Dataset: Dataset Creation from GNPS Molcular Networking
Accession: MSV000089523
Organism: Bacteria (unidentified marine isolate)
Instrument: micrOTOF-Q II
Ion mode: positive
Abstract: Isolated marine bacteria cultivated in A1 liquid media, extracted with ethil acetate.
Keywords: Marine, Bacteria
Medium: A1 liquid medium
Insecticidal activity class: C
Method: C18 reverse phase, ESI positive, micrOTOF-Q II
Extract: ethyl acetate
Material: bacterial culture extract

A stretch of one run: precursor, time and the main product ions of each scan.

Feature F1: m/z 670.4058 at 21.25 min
```
329.270	100
330.274	23
311.233	8
97.051	8
291.203	8
302.132	7
107.099	7
117.093	6
668.439	5
655.474	5
514.239	5
265.170	4
374.175	4
385.181	4
600.313	4
135.115	4
609.240	4
115.084	4
```

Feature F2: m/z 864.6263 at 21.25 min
```
299.257	100
432.313	84
441.393	68
476.277	65
365.290	52
438.153	45
522.129	44
359.086	43
587.384	43
407.209	42
507.518	41
408.230	40
448.089	40
117.083	38
731.229	38
282.225	37
379.285	36
444.247	36
701.325	36
111.041	35
447.097	35
523.484	35
761.506	35
308.175	34
331.074	34
397.237	34
481.198	34
560.266	33
708.426	33
313.202	32
434.197	32
849.567	32
436.335	32
458.318	32
534.973	32
559.290	32
```

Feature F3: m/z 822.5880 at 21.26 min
```
822.579	100
432.310	28
291.178	19
805.528	18
399.215	17
806.580	16
317.142	15
476.272	14
495.164	14
405.221	13
353.226	13
420.160	13
382.233	13
384.139	13
403.175	13
710.268	13
295.205	12
596.151	12
623.250	12
339.124	12
87.039	11
354.137	11
435.315	11
462.291	11
275.125	11
329.157	11
367.181	11
385.202	11
478.240	11
105.059	11
443.236	11
605.282	11
626.209	11
313.984	10
357.080	10
670.172	10
```

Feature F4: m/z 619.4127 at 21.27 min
```
587.386	100
588.382	35
410.305	17
617.392	9
555.346	6
589.366	6
379.184	5
420.301	5
556.345	5
477.135	5
109.063	5
402.147	5
397.309	4
120.096	4
324.194	4
```

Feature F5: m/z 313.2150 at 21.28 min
```
295.094	100
267.091	96
266.089	84
109.063	81
311.208	57
105.081	43
295.208	42
277.224	40
129.067	36
277.092	36
110.069	36
104.056	34
97.059	29
272.152	28
285.106	28
121.094	28
107.049	26
117.070	26
271.207	24
296.079	24
147.118	23
255.107	23
263.111	22
299.126	22
268.054	21
265.136	21
287.185	20
282.123	20
293.085	20
311.056	20
95.092	19
110.934	19
130.067	17
91.050	16
297.182	15
296.208	14
```

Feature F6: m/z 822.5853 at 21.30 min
```
822.574	100
457.322	59
805.561	40
476.279	39
806.549	33
477.280	25
416.162	23
807.395	22
452.361	21
389.154	20
369.239	20
391.244	19
454.314	19
339.249	19
388.083	19
331.181	18
423.167	17
499.306	17
509.331	17
478.351	17
508.217	17
807.541	17
403.784	16
95.046	16
358.095	16
535.036	16
510.229	16
596.304	16
355.256	15
448.169	15
301.161	15
342.058	15
371.296	15
375.177	15
658.171	15
392.136	14
```

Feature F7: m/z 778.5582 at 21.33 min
```
778.556	100
761.518	13
762.519	12
457.326	11
605.551	7
409.320	6
606.543	6
458.332	6
105.084	4
339.243	4
746.742	4
255.108	4
319.119	4
618.131	4
452.396	4
281.192	3
396.247	3
399.352	3
443.248	3
454.301	3
434.241	3
464.203	3
397.176	3
441.287	3
462.185	3
526.880	3
591.258	3
606.804	3
723.527	3
302.115	3
356.254	3
382.136	3
394.328	3
450.120	3
573.397	3
745.401	3
```

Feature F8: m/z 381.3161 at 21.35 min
```
381.315	100
317.252	70
318.250	35
107.081	14
344.274	14
363.307	12
109.105	10
105.064	9
343.270	9
379.248	8
312.194	8
319.250	7
272.197	7
345.220	7
354.133	6
133.098	6
299.226	6
364.300	6
365.293	6
95.081	6
330.205	6
311.219	5
338.165	5
340.188	4
92.051	4
119.094	4
273.203	4
91.054	4
124.073	4
126.086	4
141.072	4
308.130	4
251.186	4
145.105	4
293.079	4
323.278	4
```

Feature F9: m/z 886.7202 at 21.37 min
```
457.326	100
452.364	28
453.376	27
458.326	23
309.115	20
382.313	19
383.311	19
381.321	13
454.355	12
454.255	12
455.295	11
493.397	10
473.289	10
462.127	10
441.293	10
274.116	9
457.151	8
269.271	8
300.054	8
402.292	8
506.126	8
273.098	8
461.093	8
422.175	8
121.012	7
365.334	7
495.398	7
673.317	7
363.300	7
429.161	7
471.215	7
426.151	7
456.151	7
461.226	7
569.405	7
686.591	7
```

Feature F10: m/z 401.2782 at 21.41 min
```
383.293	100
365.284	94
381.308	45
384.302	45
382.314	36
399.349	22
366.293	17
311.244	15
347.266	13
277.200	12
271.210	11
267.174	10
310.263	10
283.212	9
320.267	8
284.212	8
313.248	8
264.178	8
281.225	8
142.063	7
323.226	7
91.058	7
318.137	7
337.261	7
295.246	7
385.272	7
283.078	7
309.098	7
364.293	7
399.155	7
109.023	6
265.208	6
309.240	6
286.224	6
383.907	6
356.260	6
```

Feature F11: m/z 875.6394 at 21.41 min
```
441.295	100
499.254	66
442.294	61
459.268	44
458.299	35
457.298	26
443.295	16
460.271	14
860.371	10
514.303	8
480.252	8
395.083	8
401.271	8
488.356	8
383.306	7
433.161	7
561.184	7
95.072	7
305.203	7
461.126	7
501.216	7
577.288	7
500.191	7
302.100	7
443.515	7
815.246	7
272.096	7
285.043	7
407.276	7
490.240	7
542.187	7
418.279	6
500.389	6
733.272	6
403.285	6
306.117	6
```

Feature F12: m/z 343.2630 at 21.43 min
```
341.088	100
325.235	39
311.327	30
288.257	27
340.284	24
309.234	22
296.121	22
107.085	22
95.099	21
159.075	20
96.088	19
268.117	19
146.080	18
302.170	18
110.093	18
324.314	18
106.031	18
109.098	17
289.236	17
308.252	17
279.096	17
313.093	17
196.057	16
299.198	16
144.078	15
312.109	15
297.099	15
291.262	14
292.125	14
341.212	14
271.191	14
257.209	13
273.989	13
302.004	13
305.093	13
314.089	13
```

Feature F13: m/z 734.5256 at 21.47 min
```
734.533	100
732.551	69
441.301	54
717.506	34
715.522	27
718.499	18
716.533	16
442.296	15
105.071	14
316.107	12
319.219	11
317.194	9
407.297	9
401.271	9
315.218	8
465.346	8
383.273	8
500.331	8
349.250	7
526.266	7
466.332	7
125.086	6
316.213	6
361.249	6
359.232	6
433.297	6
454.208	6
698.404	6
391.191	5
523.375	5
527.291	5
561.147	5
653.166	5
689.289	5
121.099	5
425.307	5
```

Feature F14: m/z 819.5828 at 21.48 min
```
442.300	100
441.296	88
443.291	15
401.241	13
343.247	9
803.563	9
447.255	8
457.255	7
119.089	7
441.458	7
437.288	7
354.979	7
337.247	7
387.246	7
476.233	7
386.069	6
411.163	6
451.262	6
548.337	6
291.205	6
458.278	6
804.534	6
366.113	6
395.251	6
496.239	6
492.349	6
786.468	6
391.167	6
484.311	6
321.221	6
349.261	6
368.306	6
390.189	6
449.265	6
541.393	6
395.324	5
```

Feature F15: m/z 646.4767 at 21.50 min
```
646.471	100
629.444	50
630.452	18
503.310	5
265.171	4
631.467	4
497.352	3
353.205	3
644.399	3
459.281	2
507.290	2
585.425	2
```

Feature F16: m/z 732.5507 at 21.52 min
```
732.541	100
715.515	28
291.219	14
349.254	14
716.529	10
730.513	8
117.090	6
350.264	6
290.095	6
717.515	6
407.302	6
307.176	5
730.378	5
413.196	5
441.287	5
367.248	5
449.083	4
408.191	4
465.344	4
509.219	4
322.102	4
599.269	4
462.292	4
317.108	4
408.296	4
590.424	4
313.226	4
561.271	4
110.067	4
284.085	4
285.104	4
262.138	4
442.303	4
674.484	4
324.075	3
488.254	3
```

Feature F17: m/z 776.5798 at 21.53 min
```
776.576	100
760.533	20
761.520	17
607.554	14
759.561	12
605.545	12
455.325	10
291.210	9
410.049	9
614.405	9
349.281	9
355.114	8
401.256	8
107.084	7
350.269	7
407.206	7
728.247	7
643.356	7
270.156	7
672.274	7
739.976	7
293.167	7
338.248	7
379.191	7
316.119	6
487.335	6
323.232	6
376.250	6
449.236	6
454.286	6
477.243	6
304.167	6
306.068	6
338.070	6
347.260	6
367.171	6
```

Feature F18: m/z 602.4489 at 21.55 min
```
585.418	100
602.449	92
586.431	32
459.282	29
133.083	15
371.224	9
587.424	9
415.254	8
541.381	8
309.187	7
564.405	7
453.345	6
327.212	6
582.398	5
300.147	5
403.276	5
441.285	4
265.178	4
105.067	4
```

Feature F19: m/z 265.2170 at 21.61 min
```
105.028	100
109.099	65
102.089	44
91.051	43
125.091	41
93.026	38
102.965	38
99.089	36
129.065	25
104.972	19
234.967	14
97.127	7
```

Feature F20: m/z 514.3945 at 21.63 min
```
497.365	100
371.232	34
498.369	24
133.083	15
453.340	12
327.202	12
512.316	9
499.364	8
409.313	8
365.281	7
366.279	6
101.057	6
372.241	5
283.162	5
353.220	5
462.335	5
494.235	4
436.107	4
179.085	4
391.224	4
108.082	4
319.224	4
```

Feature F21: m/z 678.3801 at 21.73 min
```
678.375	100
515.323	7
516.328	3
676.695	2
332.288	1
333.296	1
676.458	1
```

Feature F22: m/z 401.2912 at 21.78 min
```
296.295	100
297.292	52
381.308	38
383.270	22
107.000	16
298.305	16
382.318	16
384.269	13
399.339	13
130.059	11
284.148	11
311.275	10
399.137	10
277.219	9
269.191	9
270.190	9
288.095	8
283.259	8
300.139	8
329.175	8
132.082	8
385.254	8
100.081	7
290.090	7
354.367	7
359.232	7
98.983	7
309.129	7
307.259	7
343.229	7
109.087	7
337.127	7
105.091	6
271.218	6
349.153	6
265.133	6
```

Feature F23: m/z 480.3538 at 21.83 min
```
439.320	100
115.070	97
478.368	47
427.306	42
325.285	40
379.160	40
276.118	38
363.204	37
449.214	35
273.120	33
371.250	31
97.065	30
336.219	29
440.315	27
462.212	27
311.233	27
144.046	26
275.122	25
444.245	25
465.151	25
283.080	24
346.158	24
286.170	24
107.049	23
322.138	23
361.000	23
318.192	23
339.219	23
120.039	22
327.140	22
345.156	21
119.111	21
299.115	21
256.097	20
290.160	20
298.163	20
```

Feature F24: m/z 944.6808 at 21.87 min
```
677.376	100
944.675	81
467.238	72
901.381	70
368.316	62
678.382	61
445.238	56
352.249	54
521.294	54
111.060	48
487.122	47
335.153	46
381.315	46
434.242	45
109.098	44
490.094	44
321.114	43
454.160	43
397.044	42
455.097	42
734.270	42
848.288	42
430.031	41
530.215	41
531.190	41
576.866	41
612.353	41
737.980	41
762.551	40
529.105	39
358.070	38
484.161	38
531.784	38
337.224	37
468.377	37
555.261	37
```

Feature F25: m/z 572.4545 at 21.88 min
```
572.453	100
283.260	32
105.067	14
570.331	5
284.277	5
454.311	5
257.192	4
537.330	4
265.080	4
109.060	4
557.377	4
284.119	3
147.113	3
121.094	3
100.074	3
437.295	3
269.120	3
285.271	3
271.213	3
307.174	3
472.216	3
125.097	3
476.339	3
365.076	3
455.296	2
406.180	2
445.315	2
501.304	2
417.343	2
158.099	2
313.352	2
456.233	2
296.154	2
459.969	2
552.305	2
132.085	2
```

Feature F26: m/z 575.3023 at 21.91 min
```
575.300	100
573.458	23
572.438	20
283.264	7
284.269	6
109.051	3
327.067	3
539.179	3
238.231	2
290.722	2
405.050	2
279.699	2
541.381	2
422.131	2
290.198	2
103.045	2
284.119	2
301.210	2
315.168	2
408.170	2
531.915	2
396.407	2
439.283	2
566.164	2
461.181	2
539.425	2
431.139	2
535.415	2
265.188	2
285.273	2
349.125	2
379.333	2
572.989	2
573.105	2
374.312	2
380.211	2
```

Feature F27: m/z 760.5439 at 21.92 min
```
760.542	100
445.260	15
758.343	10
315.202	9
677.349	8
478.184	7
447.206	7
389.288	6
465.285	6
625.357	6
284.127	6
439.350	6
274.144	6
320.241	5
337.187	5
338.141	5
127.083	5
339.134	5
352.886	5
505.224	5
441.241	5
403.231	5
106.080	5
314.077	5
391.237	5
499.195	5
456.433	5
443.162	5
270.029	5
390.174	5
417.205	5
422.175	5
536.211	5
275.066	4
301.113	4
742.438	4
```

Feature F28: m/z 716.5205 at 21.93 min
```
716.525	100
359.163	13
447.212	13
117.081	11
402.264	11
325.215	10
365.246	10
469.314	9
401.145	9
427.175	9
371.118	9
339.196	9
379.177	9
714.405	9
338.151	9
405.270	8
600.296	8
341.212	8
714.177	7
315.317	7
413.331	7
291.217	7
563.231	7
101.061	7
274.177	7
421.253	7
681.408	7
293.204	7
666.414	7
144.049	6
442.257	6
572.356	6
356.264	6
467.317	6
496.317	6
314.094	6
```

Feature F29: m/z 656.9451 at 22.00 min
```
655.364	100
299.261	58
564.364	50
415.259	44
315.188	42
341.132	42
610.447	40
591.357	34
465.305	33
503.310	31
608.371	31
401.282	29
404.139	29
654.255	29
273.245	27
340.250	27
396.317	27
397.244	27
483.267	26
459.319	25
432.258	25
620.259	25
278.192	24
344.140	24
541.222	24
571.195	24
296.199	24
347.207	23
429.140	23
305.114	22
654.378	22
345.231	21
271.092	21
338.198	21
267.172	21
133.083	20
```

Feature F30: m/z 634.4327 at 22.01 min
```
371.218	100
616.365	78
315.197	68
415.256	67
323.142	62
359.208	61
565.256	53
267.270	51
367.148	49
378.196	47
520.320	47
591.358	46
130.034	45
357.210	45
415.168	43
390.245	42
402.153	42
608.384	41
333.203	40
319.116	39
503.301	39
275.230	38
316.113	38
632.353	37
301.125	36
353.201	36
311.282	35
373.134	35
578.379	34
329.055	34
339.170	34
268.265	33
326.124	33
403.094	33
433.205	33
271.134	32
```

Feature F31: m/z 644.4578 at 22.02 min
```
644.458	100
315.196	59
626.429	29
349.246	28
625.421	26
331.217	22
642.344	20
411.359	19
627.432	19
625.270	16
395.255	15
269.166	15
299.185	15
642.190	15
124.073	14
479.167	14
334.127	14
611.348	14
426.109	13
291.222	13
324.231	13
633.644	13
328.098	13
602.282	13
406.211	13
373.188	12
417.000	12
603.341	12
260.155	12
323.107	12
483.265	12
335.249	12
641.325	12
132.043	11
338.113	11
509.235	11
```

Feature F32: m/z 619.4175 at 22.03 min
```
587.385	100
588.388	41
619.409	18
589.388	12
410.304	9
412.320	7
307.208	7
367.180	6
590.396	6
617.217	6
555.351	6
523.119	5
483.152	5
317.203	5
408.260	4
437.190	4
467.290	4
371.176	4
585.345	4
617.359	4
617.649	4
501.163	4
```

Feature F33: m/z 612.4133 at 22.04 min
```
547.338	100
415.245	98
300.198	92
609.495	78
610.234	78
479.255	75
608.397	74
459.270	71
610.458	70
335.219	65
288.154	63
558.379	63
439.319	61
371.204	59
130.063	56
344.228	56
297.174	54
356.013	54
343.181	53
338.177	52
483.268	52
157.100	51
324.152	51
561.355	51
365.225	50
109.099	49
407.277	49
307.247	48
385.197	48
557.338	48
416.262	47
579.366	47
596.246	47
289.136	46
427.233	46
491.096	46
```

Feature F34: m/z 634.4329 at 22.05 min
```
459.276	100
632.433	87
432.273	85
133.081	81
313.284	78
632.271	74
475.343	67
520.338	65
117.067	63
367.271	57
325.180	56
315.190	54
317.238	54
619.409	54
393.250	53
371.234	51
591.346	51
608.411	51
339.176	50
474.290	47
287.140	47
319.274	45
478.258	44
601.379	44
289.126	44
508.158	44
309.187	42
273.222	42
374.793	42
564.344	42
291.229	41
353.220	41
565.389	41
359.221	40
366.242	40
337.002	39
```

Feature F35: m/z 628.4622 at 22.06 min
```
315.189	100
628.465	88
283.180	23
105.064	22
130.068	22
483.285	22
371.226	18
337.187	17
508.233	17
344.724	16
593.368	16
505.179	16
115.072	15
622.981	15
625.341	15
321.233	15
273.253	15
465.135	14
555.391	14
392.141	14
99.103	14
472.204	14
497.180	14
569.198	14
278.052	14
542.446	14
581.367	14
109.097	13
137.099	13
314.355	13
357.199	13
436.168	13
474.186	13
500.210	13
520.328	13
612.375	13
```

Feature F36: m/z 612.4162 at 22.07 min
```
432.284	100
610.323	92
415.281	85
520.356	70
255.166	65
433.297	65
457.259	64
421.259	56
547.327	53
309.222	51
388.289	51
338.216	49
523.363	49
327.203	48
609.338	47
379.764	46
534.403	46
271.040	45
281.211	45
479.340	45
101.056	44
282.015	44
353.232	44
376.136	44
437.208	44
450.243	44
459.291	44
139.104	43
309.136	43
404.229	42
329.075	40
379.225	40
494.193	40
107.040	39
133.091	39
366.104	39
```

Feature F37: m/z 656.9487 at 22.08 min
```
523.385	100
643.458	56
655.402	54
327.203	40
587.354	39
382.144	33
383.291	32
641.436	31
269.135	30
525.414	28
635.334	28
654.369	28
381.144	26
435.232	25
477.398	25
575.311	25
554.325	24
402.317	23
452.759	23
614.265	23
295.077	23
459.361	22
409.154	21
437.130	21
632.480	21
281.018	21
311.077	21
325.291	21
409.280	21
585.331	20
308.128	20
323.169	20
491.157	20
583.312	20
401.150	19
405.232	19
```

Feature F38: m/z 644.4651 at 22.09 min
```
331.127	100
266.080	92
291.226	83
641.359	76
396.172	69
315.189	68
345.196	63
492.788	61
629.407	58
299.730	57
518.373	57
297.144	56
332.196	55
642.453	55
612.206	54
269.197	53
511.150	53
268.704	52
298.148	52
277.113	50
304.111	49
538.302	49
162.052	48
264.100	48
417.202	48
488.147	48
625.282	48
262.085	47
322.108	47
557.334	47
400.194	46
443.314	46
446.308	46
525.322	46
111.045	45
158.987	45
```

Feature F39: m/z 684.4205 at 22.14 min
```
343.285	100
325.276	48
415.301	31
682.436	27
344.284	23
331.275	20
681.439	19
416.311	11
326.274	10
397.299	9
503.297	8
97.023	7
163.053	7
269.239	6
95.080	6
135.123	6
273.131	6
473.292	5
425.323	5
313.260	5
436.264	5
171.080	5
454.210	5
277.168	5
667.535	4
326.122	4
431.193	4
649.319	4
259.100	4
552.206	4
```

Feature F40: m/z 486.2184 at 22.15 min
```
486.213	100
130.061	25
97.063	22
453.307	21
119.084	16
328.995	16
421.284	15
363.147	14
308.187	14
452.273	13
469.335	12
435.267	11
471.341	11
309.885	11
327.270	10
484.290	10
103.055	10
125.061	10
284.103	10
483.430	10
369.085	10
377.202	10
426.209	10
343.150	10
470.286	10
106.028	9
144.094	9
339.192	9
361.285	9
290.164	9
301.190	9
311.076	9
396.257	9
283.109	9
401.156	9
378.152	9
```
